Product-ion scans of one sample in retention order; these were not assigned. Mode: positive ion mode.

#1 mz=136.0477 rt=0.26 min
MZ = 78.0346, 92.0496, 93.0551, 94.0653
Intensity = 20, 77, 16, 100

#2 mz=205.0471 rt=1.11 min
MZ = 104.0493, 105.0330, 132.0441, 133.0487, 146.0589, 160.0383, 178.0500, 179.0500
Intensity = 7, 6, 100, 13, 10, 69, 63, 5

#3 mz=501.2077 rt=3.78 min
MZ = 127.0741, 137.0565, 141.0202, 151.0749, 152.0783, 215.1753, 247.1342, 248.1371, 265.1414, 266.1483, 273.1201, 298.1104, 301.0896, 323.1271, 323.1908, 326.1481, 326.2012, 327.1325, 328.1508, 361.1332
Intensity = 8, 5, 7, 100, 11, 5, 26, 8, 16, 4, 6, 5, 5, 7, 6, 5, 5, 6, 4, 8

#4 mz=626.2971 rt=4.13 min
MZ = 412.2842, 477.9894, 478.9902, 528.3282, 529.3262, 540.0049, 541.0090, 622.0270, 623.0289, 624.0356
Intensity = 5, 5, 5, 23, 5, 5, 11, 9, 100, 29

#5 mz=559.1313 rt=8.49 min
MZ = 559.1321, 559.4282
Intensity = 100, 3

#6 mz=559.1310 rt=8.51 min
MZ = 287.0020, 559.1312
Intensity = 2, 100

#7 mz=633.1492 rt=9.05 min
MZ = 633.1484
Intensity = 100

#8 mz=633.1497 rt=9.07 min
MZ = 268.9995, 283.2635, 355.0720, 356.0708, 357.0687, 371.1021, 633.1500
Intensity = 1, 1, 1, 1, 2, 1, 100

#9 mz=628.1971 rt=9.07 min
MZ = 207.0352, 223.0629, 224.0659, 225.0435, 266.9982, 268.9922, 281.0511, 285.0079, 286.0133, 299.0630, 300.0611, 341.0196, 355.0692, 356.0697, 357.0627, 359.0320, 371.1041, 429.0860
Intensity = 15, 88, 23, 19, 21, 11, 25, 34, 17, 31, 12, 16, 100, 37, 22, 30, 13, 15

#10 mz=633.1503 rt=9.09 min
MZ = 633.1491
Intensity = 100

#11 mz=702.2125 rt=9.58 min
MZ = 149.0460, 167.0521, 207.0295, 223.0641, 225.0440, 266.9990, 281.0492, 283.0473, 285.0097, 297.0844, 299.0617, 300.0620, 301.0552, 341.0172, 342.0132, 355.0691, 356.0705, 357.0702, 359.0272, 360.0276, 371.1008, 372.0965, 373.0919, 429.0888, 430.0866, 431.0867, 445.1226, 644.0114
Intensity = 9, 6, 6, 46, 11, 8, 20, 8, 28, 10, 53, 6, 5, 20, 13, 100, 36, 22, 17, 9, 29, 7, 8, 23, 14, 8, 9, 29

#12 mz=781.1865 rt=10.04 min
MZ = 73.0469, 147.0668, 149.0438, 190.9011, 223.0653, 266.9978, 281.0507, 282.0549, 283.0493, 285.0065, 299.0652, 300.0597, 301.0617, 342.0159, 343.0162, 355.0695, 356.0708, 357.0657, 358.0600, 359.0281, 361.0265, 371.1027, 372.1038, 373.1007, 429.0937, 430.0872, 431.0857, 781.1882
Intensity = 3, 1, 3, 2, 3, 3, 2, 1, 3, 2, 4, 1, 3, 2, 2, 8, 4, 7, 2, 4, 2, 3, 1, 4, 2, 1, 2, 100

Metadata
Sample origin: Homo sapiens
Acquired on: maXis
Run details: treatment: before probiotic supplement; method: C18 RP-UHPLC, positive, Bruker maXis Impact; clinical group: pregnant; material: urine
Data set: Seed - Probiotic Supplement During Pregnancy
